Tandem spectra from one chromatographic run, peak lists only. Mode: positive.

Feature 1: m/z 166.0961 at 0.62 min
77.040(13) | 79.057(4) | 91.056(12) | 93.069(10) | 95.050(16) | 96.051(2) | 102.047(3) | 103.057(100) | 104.059(6) | 105.046(16) | 119.075(7) | 120.083(64) | 121.089(6)

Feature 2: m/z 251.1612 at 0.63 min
83.062(6) | 93.046(6) | 98.063(8) | 110.073(25) | 120.085(8) | 121.044(5) | 125.070(11) | 150.093(8) | 154.070(6) | 164.118(9) | 166.061(8) | 167.117(27) | 174.029(6) | 178.136(19) | 194.129(13) | 195.114(100) | 237.133(6)

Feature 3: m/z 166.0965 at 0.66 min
77.039(12) | 78.048(2) | 79.056(5) | 91.056(16) | 93.071(5) | 95.050(9) | 102.045(3) | 103.057(100) | 104.060(8) | 105.048(14) | 107.050(3) | 118.068(4) | 119.076(3) | 120.084(87) | 121.088(8)

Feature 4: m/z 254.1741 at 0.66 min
98.063(4) | 125.071(7) | 154.078(2) | 167.121(13) | 168.120(6) | 194.132(6) | 195.115(100) | 196.121(22) | 237.137(2)

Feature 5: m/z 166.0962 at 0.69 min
77.041(6) | 79.056(6) | 91.055(12) | 93.069(11) | 95.051(11) | 102.048(5) | 103.057(100) | 104.061(7) | 104.135(3) | 105.047(14) | 106.050(2) | 119.075(3) | 120.084(86) | 121.089(9)

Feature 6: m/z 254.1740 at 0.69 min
98.063(3) | 125.071(3) | 154.073(3) | 167.121(20) | 168.118(2) | 194.132(3) | 195.116(100) | 196.119(10)

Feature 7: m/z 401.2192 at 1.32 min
70.063(14) | 127.088(10) | 141.142(10) | 147.063(11) | 148.062(7) | 155.087(20) | 164.061(8) | 197.150(10) | 205.080(7) | 254.147(7) | 284.135(9) | 301.900(5) | 302.138(100) | 303.143(8) | 304.159(11) | 314.132(7)

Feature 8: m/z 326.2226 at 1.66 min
70.068(11) | 84.076(6) | 85.043(4) | 98.067(5) | 100.027(6) | 116.074(9) | 122.063(7) | 166.084(5) | 183.156(8) | 184.153(4) | 185.132(5) | 192.055(5) | 193.055(4) | 211.145(10) | 213.124(100) | 214.130(17) | 220.082(4) | 229.099(5) | 238.080(6) | 247.044(5) | 275.108(6)

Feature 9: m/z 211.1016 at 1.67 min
102.968(9) | 114.045(7) | 154.078(8) | 155.077(11) | 155.164(8) | 156.079(11) | 168.070(100) | 169.072(25) | 182.092(6) | 183.094(39) | 184.099(13) | 189.037(9) | 196.066(42) | 197.071(19) | 209.122(7)

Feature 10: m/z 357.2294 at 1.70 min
70.065(7) | 71.069(3) | 72.089(3) | 73.066(3) | 84.047(11) | 86.098(6) | 98.065(6) | 116.074(3) | 130.054(22) | 139.087(3) | 146.068(3) | 147.081(48) | 157.060(4) | 173.098(2) | 180.119(3) | 183.146(4) | 184.154(4) | 185.176(2) | 188.005(2) | 195.083(2) | 201.117(3) | 215.100(3) | 227.105(22) | 228.112(2) | 244.132(100) | 245.133(10) | 270.152(2)

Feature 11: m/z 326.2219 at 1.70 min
84.041(5) | 86.100(8) | 87.101(10) | 116.074(28) | 126.053(4) | 140.069(4) | 146.061(7) | 166.052(4) | 167.154(5) | 178.030(5) | 180.060(5) | 183.153(8) | 190.017(5) | 192.047(6) | 195.106(4) | 205.159(5) | 211.146(6) | 213.127(100) | 213.216(4) | 214.132(11) | 215.146(5) | 229.158(8) | 256.163(4) | 259.120(5) | 269.168(4) | 277.057(6) | 293.101(4) | 313.219(4)

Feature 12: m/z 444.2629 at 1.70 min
70.063(12) | 83.060(9) | 133.068(8) | 140.075(39) | 141.077(8) | 168.080(10) | 173.128(14) | 184.110(39) | 185.101(18) | 185.176(12) | 188.075(9) | 194.093(8) | 196.078(8) | 202.119(8) | 202.874(7) | 212.106(27) | 213.088(7) | 214.110(8) | 215.143(100) | 216.144(15) | 227.103(12) | 230.119(61) | 231.118(9) | 244.135(12) | 264.141(12) | 277.100(7) | 310.173(7) | 317.191(8)

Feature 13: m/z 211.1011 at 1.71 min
114.113(4) | 118.069(3) | 130.049(3) | 144.095(5) | 153.068(3) | 156.079(3) | 168.070(100) | 169.072(11) | 180.060(3) | 181.079(3) | 183.097(16) | 193.082(6) | 194.119(3) | 195.061(5) | 196.066(32) | 197.075(15) | 198.082(4)

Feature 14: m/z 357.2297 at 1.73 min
70.066(16) | 71.069(4) | 84.047(5) | 86.098(16) | 98.061(3) | 116.076(3) | 130.053(16) | 146.061(4) | 147.079(69) | 167.162(2) | 183.150(7) | 198.127(2) | 209.094(5) | 211.145(3) | 213.106(2) | 226.122(3) | 227.104(12) | 228.105(4) | 229.157(5) | 244.133(100) | 245.137(17)

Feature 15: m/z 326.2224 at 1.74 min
70.068(29) | 71.069(8) | 86.098(5) | 98.061(4) | 110.071(2) | 116.076(22) | 146.026(3) | 163.026(2) | 167.995(3) | 172.043(6) | 174.047(3) | 174.863(2) | 181.132(3) | 183.074(3) | 183.153(13) | 184.162(3) | 190.035(9) | 194.990(3) | 195.115(4) | 211.151(4) | 213.125(100) | 214.133(14) | 221.115(2) | 239.144(3) | 244.177(3)

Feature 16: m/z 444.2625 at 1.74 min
70.068(16) | 84.049(8) | 86.095(10) | 101.075(8) | 140.074(25) | 157.101(17) | 167.086(11) | 169.133(14) | 184.114(32) | 185.099(25) | 185.171(14) | 188.072(25) | 194.096(13) | 195.093(11) | 202.119(14) | 205.104(9) | 206.110(9) | 212.104(21) | 213.093(14) | 215.143(100) | 229.154(7) | 230.117(90) | 231.117(24) | 244.132(11) | 245.123(8) | 264.135(11) | 314.136(9) | 316.192(19)

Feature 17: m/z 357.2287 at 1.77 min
70.068(9) | 95.061(6) | 110.071(5) | 116.076(10) | 118.068(6) | 122.028(5) | 130.053(17) | 132.055(7) | 139.090(6) | 144.088(5) | 146.065(12) | 147.078(46) | 167.074(6) | 169.092(6) | 173.094(5) | 181.097(14) | 188.075(10) | 195.080(5) | 199.124(6) | 205.100(5) | 210.128(5) | 211.149(7) | 212.119(5) | 227.103(14) | 244.134(100) | 245.125(18) | 248.158(6) | 307.190(6)

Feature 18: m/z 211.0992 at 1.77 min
141.089(2) | 154.076(2) | 168.071(100) | 169.075(6) | 182.089(4) | 183.095(22) | 184.093(3) | 193.082(2) | 196.067(30) | 197.072(4)

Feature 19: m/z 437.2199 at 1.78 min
70.068(15) | 136.078(90) | 146.063(24) | 148.094(8) | 152.052(9) | 171.066(6) | 185.106(7) | 188.071(23) | 189.078(15) | 192.082(8) | 203.106(100) | 204.105(8) | 205.101(7) | 207.119(17) | 211.146(9) | 213.126(9) | 218.139(7) | 229.998(9) | 245.135(9) | 253.122(9) | 260.044(10) | 264.141(6) | 271.158(11) | 321.142(8) | 361.163(7) | 366.159(9) | 390.177(8) | 421.214(6)

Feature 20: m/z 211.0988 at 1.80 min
137.068(2) | 141.059(2) | 142.054(3) | 167.060(3) | 168.071(100) | 169.075(11) | 181.076(5) | 182.084(8) | 183.096(31) | 184.098(4) | 193.085(6) | 196.065(42) | 197.070(5)

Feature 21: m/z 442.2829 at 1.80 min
70.069(4) | 86.098(15) | 133.068(2) | 147.080(9) | 173.130(3) | 185.165(8) | 204.111(3) | 213.092(11) | 214.097(2) | 215.149(3) | 227.107(2) | 229.157(3) | 230.117(100) | 231.121(6) | 244.130(7) | 245.108(3) | 329.185(4)

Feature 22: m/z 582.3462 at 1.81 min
70.065(7) | 84.082(14) | 115.096(7) | 116.076(7) | 129.104(66) | 130.107(25) | 195.076(8) | 197.141(7) | 201.117(6) | 212.105(8) | 215.142(100) | 216.150(7) | 217.087(8) | 223.076(7) | 227.107(9) | 229.151(8) | 240.138(29) | 249.102(6) | 325.225(7) | 343.242(12) | 351.160(18) | 368.197(8) | 391.197(7) | 391.904(7) | 465.246(15) | 536.312(8) | 565.330(7) | 571.119(7)

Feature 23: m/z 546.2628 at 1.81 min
70.068(4) | 127.090(5) | 142.086(6) | 148.066(7) | 153.105(5) | 157.101(28) | 167.085(5) | 171.085(4) | 181.104(4) | 185.096(59) | 186.100(6) | 187.109(32) | 189.084(6) | 203.105(5) | 215.143(12) | 217.094(8) | 230.118(12) | 235.096(47) | 236.103(5) | 242.954(5) | 268.123(4) | 269.126(5) | 284.125(7) | 314.134(13) | 331.171(4) | 332.148(100) | 333.152(28) | 401.169(4)

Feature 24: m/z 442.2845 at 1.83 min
70.067(4) | 86.099(8) | 133.065(4) | 147.079(2) | 185.166(12) | 212.109(2) | 213.091(15) | 230.116(100) | 231.121(6) | 244.132(8)

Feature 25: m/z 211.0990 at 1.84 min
167.064(3) | 168.071(100) | 169.074(16) | 181.084(2) | 182.088(4) | 183.095(37) | 184.098(7) | 196.065(33) | 197.070(13)

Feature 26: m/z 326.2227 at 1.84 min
70.068(17) | 72.078(3) | 86.098(9) | 98.061(9) | 110.078(4) | 116.070(9) | 119.054(4) | 126.046(4) | 129.098(5) | 130.070(3) | 143.079(6) | 143.873(7) | 172.049(11) | 179.085(4) | 182.126(4) | 183.149(20) | 190.029(4) | 195.115(3) | 201.098(4) | 211.145(4) | 213.127(100) | 214.128(11) | 219.147(3) | 221.067(4) | 229.162(4) | 232.129(4) | 244.097(3) | 304.159(3)

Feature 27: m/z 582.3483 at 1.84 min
84.083(7) | 129.105(74) | 130.107(7) | 169.133(4) | 181.138(9) | 195.078(13) | 212.108(12) | 215.143(100) | 216.143(8) | 222.123(4) | 226.091(4) | 240.135(50) | 254.157(4) | 301.157(4) | 325.225(6) | 333.154(4) | 343.235(30) | 344.239(4) | 351.171(19) | 352.172(5) | 368.196(19) | 369.201(3) | 465.247(18) | 466.251(4) | 483.263(5) | 536.327(5) | 564.305(4) | 565.306(3)

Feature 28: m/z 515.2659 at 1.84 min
70.065(9) | 87.053(5) | 127.089(9) | 141.105(22) | 147.085(6) | 148.055(5) | 155.083(8) | 169.096(8) | 173.131(6) | 186.125(19) | 187.114(6) | 197.126(5) | 205.082(10) | 215.137(5) | 230.119(6) | 231.110(6) | 244.132(20) | 248.077(5) | 253.147(5) | 255.161(5) | 256.132(5) | 302.140(100) | 303.139(28) | 306.152(5) | 334.166(5) | 349.914(6) | 357.176(5) | 411.194(8)

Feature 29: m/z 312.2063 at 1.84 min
70.067(11) | 73.088(5) | 84.041(3) | 86.098(5) | 98.064(4) | 104.051(6) | 112.086(4) | 116.077(8) | 124.007(4) | 137.112(4) | 153.146(3) | 155.125(3) | 157.084(4) | 167.038(4) | 169.140(8) | 197.132(4) | 205.168(3) | 206.100(4) | 208.091(5) | 211.089(3) | 213.125(100) | 214.127(18) | 250.048(3) | 250.139(4) | 258.064(4) | 265.078(4) | 307.100(4)

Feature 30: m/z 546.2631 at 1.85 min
86.092(11) | 119.083(25) | 140.069(12) | 148.101(14) | 157.100(13) | 167.079(15) | 181.099(12) | 185.094(19) | 187.123(13) | 195.086(14) | 199.114(17) | 202.112(11) | 203.104(18) | 215.139(100) | 217.138(10) | 226.121(12) | 230.114(65) | 235.096(33) | 252.099(21) | 285.157(23) | 314.140(21) | 316.183(30) | 317.190(19) | 331.159(13) | 332.148(59) | 368.149(13) | 403.137(10) | 408.233(11)

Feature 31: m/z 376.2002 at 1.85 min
70.068(20) | 85.043(9) | 86.095(16) | 125.070(15) | 131.916(10) | 132.106(9) | 147.102(9) | 150.047(9) | 153.109(29) | 154.105(8) | 166.056(13) | 181.093(29) | 182.072(13) | 193.123(8) | 199.087(20) | 201.129(9) | 217.100(21) | 229.155(100) | 230.152(11) | 239.141(78) | 240.151(13) | 263.111(17) | 266.159(15) | 267.152(16) | 267.177(17) | 294.188(21) | 312.191(93) | 313.203(16)

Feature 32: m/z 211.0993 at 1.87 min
167.062(3) | 168.072(100) | 169.074(13) | 181.076(3) | 182.085(6) | 183.095(36) | 184.098(6) | 196.066(45) | 197.070(10)

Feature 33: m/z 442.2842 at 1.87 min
70.068(9) | 86.098(9) | 130.054(3) | 133.060(3) | 147.080(13) | 173.132(9) | 185.093(2) | 185.167(11) | 197.133(3) | 213.092(16) | 214.094(3) | 227.105(7) | 230.116(100) | 231.116(9) | 233.071(9) | 244.131(49) | 245.132(3)

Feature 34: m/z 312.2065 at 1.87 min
70.069(12) | 71.069(2) | 98.062(7) | 104.057(2) | 116.076(16) | 136.077(2) | 139.037(2) | 156.079(3) | 167.047(3) | 169.138(14) | 171.149(2) | 176.062(2) | 197.126(4) | 204.083(2) | 213.127(100) | 214.130(20) | 260.188(2) | 266.123(2) | 273.124(2) | 294.084(2) | 306.138(2)

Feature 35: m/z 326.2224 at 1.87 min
70.068(14) | 86.098(4) | 106.069(4) | 110.073(8) | 114.038(5) | 116.071(24) | 118.082(4) | 126.058(4) | 130.070(4) | 146.032(6) | 166.069(4) | 172.043(7) | 174.998(4) | 179.137(5) | 181.078(4) | 183.146(8) | 186.102(4) | 190.038(6) | 199.106(4) | 211.151(10) | 213.127(100) | 214.128(23) | 215.147(4) | 222.016(4) | 225.112(4) | 254.127(4) | 274.126(5) | 307.201(4)

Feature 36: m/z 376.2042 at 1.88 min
125.073(18) | 135.097(12) | 153.105(38) | 155.093(5) | 163.091(6) | 165.082(7) | 181.098(17) | 183.079(9) | 190.097(5) | 199.102(6) | 201.126(8) | 222.139(6) | 229.159(66) | 230.160(7) | 239.140(54) | 240.149(7) | 244.167(6) | 245.095(7) | 263.106(6) | 266.172(6) | 281.156(5) | 294.183(28) | 295.200(6) | 312.193(100) | 313.192(22) | 341.149(15) | 358.177(11) | 359.239(5)

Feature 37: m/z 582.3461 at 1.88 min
85.049(12) | 129.104(71) | 187.106(12) | 195.074(25) | 215.143(100) | 217.133(12) | 222.130(15) | 227.101(14) | 240.126(17) | 244.134(46) | 307.224(10) | 324.118(12) | 325.221(11) | 333.157(12) | 344.201(12) | 349.163(10) | 350.164(10) | 351.166(21) | 352.171(11) | 373.180(11) | 448.214(11) | 463.276(12) | 465.238(25) | 481.212(11) | 484.240(20) | 501.742(10) | 563.255(10) | 580.294(11)

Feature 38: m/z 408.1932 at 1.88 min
70.065(6) | 86.086(6) | 95.048(8) | 102.058(6) | 116.076(6) | 136.076(29) | 137.083(4) | 154.102(7) | 156.079(4) | 159.095(4) | 166.060(5) | 169.137(5) | 171.149(4) | 185.057(4) | 189.064(8) | 197.130(5) | 201.126(5) | 211.148(11) | 212.156(4) | 213.127(8) | 216.111(5) | 217.114(5) | 221.105(8) | 233.140(5) | 244.137(8) | 245.116(100) | 246.111(6) | 365.147(5)

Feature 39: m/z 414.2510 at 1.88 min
70.060(6) | 72.083(6) | 116.073(7) | 130.099(7) | 141.108(6) | 143.122(10) | 144.065(8) | 147.079(46) | 148.081(10) | 163.089(7) | 169.147(7) | 171.120(15) | 175.124(8) | 197.132(8) | 203.110(9) | 213.124(37) | 214.125(25) | 225.094(10) | 227.102(22) | 229.154(10) | 244.133(100) | 245.132(20) | 279.140(7) | 284.157(8) | 296.120(9) | 311.169(8) | 319.920(9) | 377.118(7)

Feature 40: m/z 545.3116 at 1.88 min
70.065(5) | 119.084(9) | 129.069(5) | 157.100(8) | 171.115(8) | 185.089(7) | 187.112(5) | 195.078(7) | 199.109(9) | 203.112(15) | 213.093(9) | 215.141(100) | 226.086(5) | 230.115(78) | 231.116(12) | 235.100(6) | 245.093(7) | 259.096(5) | 282.112(5) | 287.138(8) | 296.126(9) | 298.170(9) | 314.140(14) | 316.190(28) | 331.169(21) | 332.144(9) | 527.273(11) | 528.283(8)

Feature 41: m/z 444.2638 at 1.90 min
70.067(15) | 84.047(9) | 86.097(24) | 88.079(3) | 110.071(3) | 130.052(15) | 133.064(8) | 147.078(38) | 169.138(8) | 173.131(52) | 181.066(5) | 183.152(5) | 185.164(9) | 187.997(4) | 197.134(5) | 198.136(5) | 203.101(5) | 212.102(5) | 213.091(26) | 227.106(16) | 228.109(9) | 230.117(90) | 231.110(7) | 239.142(4) | 244.131(100) | 245.134(12) | 248.761(4) | 326.169(4)

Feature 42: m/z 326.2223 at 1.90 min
70.068(11) | 82.072(3) | 86.100(13) | 96.065(3) | 98.060(3) | 116.075(14) | 120.065(2) | 130.056(2) | 146.038(3) | 150.070(3) | 161.071(3) | 168.070(2) | 172.047(3) | 173.051(3) | 183.150(13) | 190.034(8) | 209.095(3) | 211.144(6) | 213.127(100) | 214.128(12) | 215.135(3) | 221.087(3) | 229.163(5) | 230.132(3) | 237.049(3) | 254.107(3) | 266.154(3) | 278.050(3)

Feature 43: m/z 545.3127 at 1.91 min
70.067(8) | 119.083(29) | 140.073(4) | 147.079(4) | 171.116(5) | 178.055(4) | 181.100(6) | 185.095(4) | 195.079(17) | 199.112(7) | 202.120(9) | 212.108(9) | 213.092(17) | 215.144(100) | 216.146(10) | 230.117(91) | 231.118(9) | 270.119(5) | 272.160(5) | 287.140(8) | 298.177(5) | 303.157(3) | 314.140(10) | 316.190(11) | 317.186(4) | 331.165(18) | 332.173(4) | 337.145(4)

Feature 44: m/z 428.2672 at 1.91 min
70.069(5) | 85.078(4) | 86.096(5) | 113.108(3) | 116.081(5) | 130.055(10) | 147.077(35) | 148.083(3) | 157.135(22) | 158.140(8) | 166.126(3) | 169.129(3) | 171.108(4) | 183.152(5) | 195.115(5) | 197.130(8) | 211.144(4) | 213.095(3) | 217.121(11) | 226.119(5) | 227.108(12) | 229.163(3) | 244.134(100) | 245.137(13) | 246.139(4) | 247.125(3) | 314.179(9) | 315.185(8)

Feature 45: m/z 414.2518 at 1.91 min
70.063(7) | 74.066(3) | 84.043(3) | 86.097(9) | 87.101(3) | 116.077(5) | 130.055(9) | 143.119(10) | 144.126(2) | 147.080(43) | 149.080(3) | 153.099(5) | 175.116(3) | 199.141(2) | 201.153(3) | 213.127(25) | 214.130(10) | 215.141(4) | 218.111(3) | 227.107(16) | 228.107(7) | 229.164(4) | 244.130(100) | 245.134(15) | 246.127(4) | 248.103(3) | 302.162(3) | 382.024(3)

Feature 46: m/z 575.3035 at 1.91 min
120.085(27) | 167.121(8) | 195.118(12) | 198.127(22) | 201.142(9) | 215.138(14) | 216.104(18) | 217.138(100) | 218.142(14) | 226.124(49) | 231.120(13) | 234.108(17) | 244.134(23) | 245.133(49) | 246.124(9) | 254.219(8) | 305.183(16) | 314.131(14) | 323.172(11) | 326.181(10) | 331.167(61) | 383.808(11) | 428.217(66) | 429.218(15) | 452.312(11) | 470.246(11) | 557.719(9) | 561.171(8)

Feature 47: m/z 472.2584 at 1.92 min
70.068(24) | 83.062(8) | 84.046(26) | 102.055(10) | 169.104(8) | 180.115(25) | 181.099(53) | 183.115(34) | 184.119(7) | 199.114(11) | 201.132(10) | 208.112(100) | 209.099(35) | 211.114(11) | 226.128(8) | 227.106(10) | 228.136(7) | 229.123(48) | 230.118(8) | 231.127(7) | 244.132(15) | 261.133(7) | 337.154(7) | 338.142(7) | 344.185(13) | 355.158(35) | 454.230(50) | 455.253(9)

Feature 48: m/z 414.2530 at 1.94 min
70.067(5) | 86.098(11) | 130.053(15) | 143.120(12) | 144.126(3) | 147.079(49) | 148.085(3) | 171.123(2) | 213.126(14) | 227.107(16) | 228.112(2) | 244.132(100) | 245.135(16)

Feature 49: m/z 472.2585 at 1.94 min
70.068(19) | 102.058(16) | 143.125(15) | 148.055(15) | 180.119(73) | 181.099(30) | 182.107(17) | 183.114(32) | 185.152(16) | 197.132(23) | 199.111(18) | 208.111(100) | 209.093(52) | 213.110(13) | 225.047(13) | 227.103(15) | 229.124(55) | 231.109(16) | 244.136(22) | 261.127(30) | 270.110(13) | 310.147(17) | 337.156(23) | 338.140(19) | 339.142(14) | 376.401(15) | 454.237(37) | 455.231(16)

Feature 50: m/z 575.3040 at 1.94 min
130.056(9) | 187.109(8) | 189.143(8) | 198.132(15) | 215.134(8) | 216.103(10) | 217.132(79) | 218.140(17) | 226.124(36) | 227.110(33) | 234.109(15) | 244.129(36) | 245.132(35) | 259.089(8) | 270.112(7) | 295.945(10) | 323.179(12) | 324.182(10) | 331.168(54) | 332.169(12) | 341.185(9) | 342.170(9) | 360.206(10) | 372.135(8) | 376.129(8) | 379.143(7) | 428.216(100) | 429.215(19)

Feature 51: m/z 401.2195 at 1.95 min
72.082(16) | 86.098(11) | 99.054(8) | 114.062(8) | 116.072(50) | 139.060(7) | 142.052(15) | 149.111(7) | 158.092(8) | 159.080(100) | 160.083(7) | 170.084(9) | 173.098(6) | 175.074(8) | 185.080(10) | 187.076(84) | 188.076(28) | 197.123(8) | 215.140(9) | 222.092(8) | 223.138(8) | 235.120(8) | 239.154(17) | 245.075(7) | 258.156(16) | 327.201(7) | 343.104(7) | 387.224(7)

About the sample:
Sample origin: Pseudomonas aeruginosa
Instrument: microTOF LC
Run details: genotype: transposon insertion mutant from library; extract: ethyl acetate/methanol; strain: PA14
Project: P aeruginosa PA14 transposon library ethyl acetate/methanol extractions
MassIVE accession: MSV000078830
